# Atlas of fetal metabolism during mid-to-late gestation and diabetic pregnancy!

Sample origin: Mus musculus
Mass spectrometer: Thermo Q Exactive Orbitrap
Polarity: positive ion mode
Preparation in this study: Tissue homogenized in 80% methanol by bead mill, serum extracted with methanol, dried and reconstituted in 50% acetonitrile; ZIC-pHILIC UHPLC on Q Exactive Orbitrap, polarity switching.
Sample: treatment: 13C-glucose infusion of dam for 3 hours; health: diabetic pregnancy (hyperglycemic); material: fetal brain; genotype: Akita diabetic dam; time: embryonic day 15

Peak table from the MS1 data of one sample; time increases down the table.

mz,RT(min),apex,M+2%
217.067,5.41,1.1e5,-
197.052,5.41,9.4e4,-
359.182,5.41,7.2e4,-
212.081,5.41,6.7e4,-
182.093,5.41,5.4e4,-
212.115,5.41,5.3e4,-
195.087,5.41,4.0e4,-
396.106,5.41,3.8e4,-
212.077,5.41,3.8e4,-
217.153,5.41,3.1e4,-
192.049,5.41,2.9e4,-
422.102,5.41,2.9e4,-
134.100,5.41,2.4e4,-
245.088,5.41,2.4e4,-
104.059,5.41,2.2e4,-
429.243,5.41,1.9e4,-
173.080,5.41,1.9e4,-
391.180,5.41,1.7e4,-
284.142,5.41,1.6e4,-
810.592,5.41,1.5e4,-
113.059,5.41,1.4e4,-
330.129,5.46,2.4e5,-
292.148,5.46,1.5e5,-
212.104,5.46,1.4e5,-
356.216,5.46,1.4e5,-
118.052,5.46,1.2e5,-
166.106,5.46,1.2e5,-
312.163,5.46,6.0e4,-
127.050,5.46,5.2e4,-
218.112,5.46,4.3e4,-
152.037,5.46,2.2e4,-
74.097,5.46,2.1e4,-
148.116,5.46,2.1e4,-
260.111,5.46,1.8e4,-
216.029,5.46,1.8e4,-
422.181,5.46,1.6e4,-
119.103,5.46,1.5e4,-
238.073,5.46,1.5e4,-
118.082,5.52,1.8e5,-
266.073,5.52,1.7e5,-
304.148,5.52,9.1e4,-
118.091,5.52,7.9e4,-
192.086,5.52,6.6e4,-
212.107,5.52,4.6e4,-
118.104,5.52,4.5e4,-
500.294,5.52,3.7e4,-
334.174,5.52,3.7e4,-
266.122,5.52,3.6e4,-
339.174,5.52,3.5e4,-
477.159,5.52,3.4e4,-
282.047,5.52,3.2e4,-
212.118,5.52,3.1e4,-
245.075,5.52,3.0e4,-
212.052,5.52,2.9e4,-
164.073,5.52,2.9e4,-
196.096,5.52,2.6e4,-
177.086,5.52,2.4e4,-
198.123,5.52,2.4e4,-
172.036,5.52,2.3e4,-
457.187,5.52,2.2e4,-
196.063,5.52,2.1e4,-
301.149,5.52,1.5e4,-
267.057,5.57,2.3e5,-
373.169,5.57,2.2e5,-
130.069,5.57,1.8e5,-
130.080,5.57,1.3e5,-
194.101,5.57,1.2e5,-
188.091,5.57,1.0e5,-
212.111,5.57,9.5e4,-
118.093,5.57,9.2e4,-
130.125,5.57,6.6e4,-
212.074,5.57,5.9e4,-
130.094,5.57,5.6e4,-
351.174,5.57,5.3e4,-
378.130,5.57,5.0e4,-
155.010,5.57,4.8e4,-
277.101,5.57,4.0e4,-
130.076,5.57,3.9e4,-
478.144,5.57,3.8e4,-
319.112,5.57,3.2e4,-
231.046,5.57,3.1e4,-
384.177,5.57,2.4e4,-
277.084,5.57,2.3e4,-
395.139,5.57,2.1e4,-
112.075,5.57,2.0e4,-
215.101,5.57,2.0e4,-
202.062,5.57,2.0e4,-
288.201,5.57,1.6e4,-
118.099,5.62,2.3e5,-
84.081,5.62,2.1e5,-
212.058,5.62,1.2e5,-
281.134,5.62,1.1e5,-
212.125,5.62,1.1e5,-
300.190,5.62,9.2e4,-
368.216,5.62,8.1e4,-
244.109,5.62,7.1e4,-
154.989,5.62,6.8e4,-
226.091,5.62,4.2e4,-
269.134,5.62,3.9e4,-
259.164,5.62,3.8e4,-
162.049,5.62,3.4e4,-
413.175,5.62,2.3e4,-
146.164,5.62,2.2e4,-
283.031,5.62,1.9e4,-
208.080,5.68,2.2e5,-
130.103,5.68,1.7e5,-
257.073,5.68,5.8e4,-
216.122,5.68,5.5e4,-
325.158,5.68,4.6e4,-
240.108,5.68,4.5e4,-
174.049,5.68,3.1e4,-
235.091,5.68,2.9e4,-
119.092,5.68,2.8e4,-
212.179,5.68,2.8e4,-
364.169,5.68,2.2e4,-
185.164,5.73,6.6e4,-
786.158,5.73,4.6e4,-
171.089,5.73,3.9e4,-
203.102,5.73,3.8e4,-
215.138,5.73,2.7e4,-
245.148,5.79,2.1e5,-
267.118,5.79,1.2e5,-
166.071,5.79,1.2e5,-
359.153,5.79,9.2e4,-
130.070,5.79,8.9e4,-
174.038,5.79,7.7e4,-
152.067,5.79,6.5e4,-
381.178,5.79,5.9e4,-
316.114,5.79,5.1e4,-
323.143,5.79,2.5e4,-
273.047,5.79,2.1e4,-
115.050,5.84,2.2e5,-
212.086,5.84,2.1e5,-
256.047,5.84,1.1e5,-
230.062,5.84,8.6e4,-
445.162,5.84,6.0e4,-
244.128,5.84,6.0e4,-
90.055,5.84,4.3e4,-
250.049,5.89,2.4e5,-
160.096,5.89,1.9e5,-
160.034,5.89,9.5e4,-
211.104,5.89,7.3e4,-
498.278,5.89,7.2e4,-
212.176,5.89,5.9e4,-
245.105,5.89,5.6e4,-
279.099,5.89,5.6e4,-
123.040,5.89,5.0e4,-
343.115,5.89,4.1e4,-
232.130,5.89,4.1e4,-
224.057,5.89,3.4e4,-
354.200,5.94,1.8e5,-
253.114,5.94,1.4e5,-
157.096,5.94,9.3e4,-
154.026,5.94,8.9e4,-
119.049,5.94,8.5e4,-
254.122,5.94,8.2e4,-
235.079,5.94,7.7e4,-
409.123,5.94,6.7e4,-
212.011,5.94,6.1e4,-
313.150,5.94,5.9e4,-
368.164,5.94,4.8e4,-
428.204,5.94,4.4e4,-
245.123,5.94,4.2e4,-
217.117,5.94,3.3e4,-
70.059,5.94,2.8e4,-
117.086,6.00,1.9e5,-
286.174,6.00,1.4e5,-
371.110,6.00,1.3e5,-
309.146,6.00,1.2e5,-
219.133,6.00,9.2e4,-
226.044,6.00,8.0e4,-
147.043,6.00,7.6e4,-
120.084,6.00,6.8e4,-
297.143,6.00,6.5e4,-
123.044,6.00,5.4e4,-
294.060,6.00,5.3e4,-
204.062,6.00,5.3e4,-
231.169,6.00,4.6e4,-
306.079,6.00,4.4e4,-
70.063,6.00,3.0e4,-
70.072,6.00,2.0e4,-
116.089,6.05,2.4e5,-
229.153,6.05,1.3e5,-
116.049,6.05,1.2e5,-
284.097,6.05,6.8e4,-
225.086,6.05,4.3e4,-
161.091,6.10,1.8e5,-
115.971,6.10,1.7e5,-
281.114,6.10,8.3e4,-
204.008,6.10,7.4e4,-
149.026,6.10,5.3e4,-
90.091,6.10,5.2e4,-
337.158,6.15,1.9e5,-
158.092,6.15,1.2e5,-
244.078,6.15,1.2e5,-
249.107,6.15,6.6e4,-
369.210,6.15,4.6e4,-
160.139,6.21,1.9e5,-
116.096,6.21,1.1e5,-
344.132,6.21,7.9e4,-
160.078,6.21,4.8e4,-
154.989,6.21,4.6e4,-
160.124,6.26,1.7e5,-
238.091,6.26,1.5e5,-
213.062,6.26,1.2e5,-
247.127,6.26,8.3e4,-
160.187,6.26,8.0e4,-
260.072,6.26,7.2e4,-
203.138,6.26,5.9e4,-
393.166,6.26,4.1e4,-
91.286,6.26,4.0e4,-
161.130,6.31,1.8e5,-
102.091,6.31,7.8e4,-
158.153,6.31,4.3e4,-
452.318,6.31,3.4e4,-
117.068,6.36,1.9e5,-
199.036,6.36,1.1e5,-
160.120,6.36,1.0e5,-
167.153,6.36,7.1e4,-
144.101,6.36,5.4e4,-
158.117,6.36,4.7e4,-
85.028,6.36,4.1e4,-
146.980,6.36,3.8e4,-
269.038,6.42,1.7e5,-
162.080,6.42,1.6e5,-
181.007,6.42,1.6e5,-
148.042,6.42,1.4e5,-
596.213,6.42,1.3e5,-
160.079,6.42,1.2e5,-
213.015,6.42,5.1e4,-
220.080,6.42,4.9e4,-
279.117,6.42,4.2e4,-
392.093,6.42,4.1e4,-
104.059,6.42,3.9e4,-
147.022,6.42,3.8e4,-
112.075,6.42,3.8e4,-
291.020,6.42,3.6e4,-
334.137,6.42,3.5e4,-
228.052,6.47,2.2e5,-
162.168,6.47,1.7e5,-
274.101,6.47,1.3e5,-
262.127,6.47,8.8e4,-
328.104,6.47,8.0e4,-
250.034,6.47,7.2e4,-
350.119,6.47,6.7e4,-
236.149,6.47,5.6e4,-
254.068,6.47,4.3e4,-
276.069,6.47,4.3e4,-
275.133,6.47,4.0e4,-
732.549,6.47,3.9e4,-
331.114,6.47,3.7e4,-
106.086,6.47,3.7e4,-
327.006,6.47,3.5e4,-
136.061,6.47,3.1e4,-
168.076,6.52,1.7e5,-
344.087,6.52,1.2e5,-
259.091,6.52,1.2e5,-
440.203,6.52,7.5e4,-
342.200,6.52,7.3e4,-
225.070,6.52,4.2e4,-
172.096,6.52,3.9e4,-
158.080,6.52,3.4e4,-
104.082,6.52,3.4e4,-
218.101,6.52,3.2e4,-
276.154,6.52,2.9e4,-
152.056,6.52,2.0e4,-
118.100,6.52,1.8e4,-
232.091,6.57,1.4e5,-
256.164,6.57,9.6e4,-
241.128,6.57,9.4e4,-
192.049,6.57,6.7e4,-
330.127,6.57,6.2e4,-
332.073,6.57,6.0e4,-
212.011,6.57,5.9e4,-
240.141,6.57,5.7e4,-
248.111,6.57,5.6e4,-
246.107,6.57,4.4e4,-
485.174,6.57,4.3e4,-
190.081,6.57,4.1e4,-
212.052,6.57,4.0e4,-
145.049,6.57,3.7e4,-
171.089,6.57,3.4e4,-
156.101,6.57,3.3e4,-
382.198,6.57,3.2e4,-
351.156,6.57,3.0e4,-
192.085,6.57,2.9e4,-
179.063,6.57,2.4e4,-
224.184,6.57,2.4e4,-
280.108,6.63,6.8e4,-
277.098,6.63,6.4e4,-
477.116,6.63,6.2e4,-
574.091,6.63,6.1e4,-
347.109,6.63,5.7e4,-
288.010,6.63,5.2e4,-
423.180,6.63,4.9e4,-
310.119,6.63,4.6e4,-
286.147,6.63,4.5e4,-
290.062,6.63,4.0e4,-
280.262,6.63,3.9e4,-
487.210,6.63,3.2e4,-
515.185,6.63,3.2e4,-
306.105,6.63,3.2e4,-
499.097,6.63,3.1e4,-
272.132,6.63,2.5e4,-
758.564,6.63,1.9e4,-
463.192,6.68,1.9e5,-
285.127,6.68,1.7e5,-
212.058,6.68,1.6e5,-
200.112,6.68,1.6e5,-
213.093,6.68,1.4e5,-
264.106,6.68,1.1e5,-
493.203,6.68,1.0e5,-
261.073,6.68,7.3e4,-
334.087,6.68,6.6e4,-
165.075,6.68,5.8e4,-
287.133,6.68,5.0e4,-
207.107,6.68,4.8e4,-
261.137,6.68,4.7e4,-
189.105,6.68,4.3e4,-
196.079,6.68,3.3e4,-
164.066,6.68,3.2e4,-
360.138,6.68,3.2e4,-
188.091,6.68,3.1e4,-
147.064,6.68,3.1e4,-
517.127,6.68,3.1e4,-
168.068,6.68,3.0e4,-
256.262,6.68,2.2e4,-
191.109,6.68,2.0e4,-
466.203,6.68,2.0e4,-
212.128,6.73,2.2e5,-
212.083,6.73,2.1e5,-
212.085,6.73,2.0e5,-
176.127,6.73,1.5e5,-
385.086,6.73,1.4e5,-
216.085,6.73,1.2e5,-
503.205,6.73,1.2e5,-
120.053,6.73,1.1e5,-
384.147,6.73,1.1e5,-
219.096,6.73,1.1e5,-
212.072,6.73,8.9e4,-
226.037,6.73,8.9e4,-
212.114,6.73,8.7e4,-
747.184,6.73,8.0e4,-
240.116,6.73,7.3e4,-
411.158,6.73,7.1e4,-
292.101,6.73,6.6e4,-
650.108,6.73,5.6e4,-
212.077,6.73,5.2e4,-
237.106,6.73,5.1e4,-
176.054,6.73,4.7e4,-
320.072,6.73,4.5e4,-
628.126,6.73,4.2e4,-
231.096,6.73,4.2e4,-
178.070,6.73,3.8e4,-
374.163,6.73,3.5e4,-
203.113,6.73,3.1e4,-
345.167,6.73,3.1e4,-
261.154,6.73,2.4e4,-
553.032,6.73,2.0e4,-
166.097,6.73,1.6e4,-
310.111,6.79,1.9e5,-
302.142,6.79,1.8e5,-
358.195,6.79,1.5e5,-
205.117,6.79,1.1e5,-
429.169,6.79,1.1e5,-
482.162,6.79,8.7e4,-
174.075,6.79,6.1e4,-
384.159,6.79,5.8e4,-
211.087,6.79,5.1e4,-
176.091,6.79,5.0e4,-
314.083,6.79,4.7e4,-
164.028,6.79,4.4e4,-
184.036,6.79,4.0e4,-
332.093,6.79,3.9e4,-
260.170,6.79,3.7e4,-
102.066,6.79,3.2e4,-
401.174,6.79,2.9e4,-
187.107,6.79,2.6e4,-
212.340,6.79,2.3e4,-
228.231,6.79,2.2e4,-
159.076,6.79,1.8e4,-
216.047,6.84,2.4e5,-
120.062,6.84,2.3e5,-
162.075,6.84,1.5e5,-
333.084,6.84,1.2e5,-
230.120,6.84,1.1e5,-
189.086,6.84,1.1e5,-
300.136,6.84,1.0e5,25
219.046,6.84,9.3e4,-
120.047,6.84,9.2e4,-
120.058,6.84,8.9e4,-
148.060,6.84,8.6e4,-
233.062,6.84,8.4e4,-
406.129,6.84,8.3e4,-
287.083,6.84,6.7e4,-
142.047,6.84,6.6e4,-
84.045,6.84,5.9e4,-
198.042,6.84,5.9e4,-
297.127,6.84,5.3e4,-
228.122,6.84,4.1e4,-
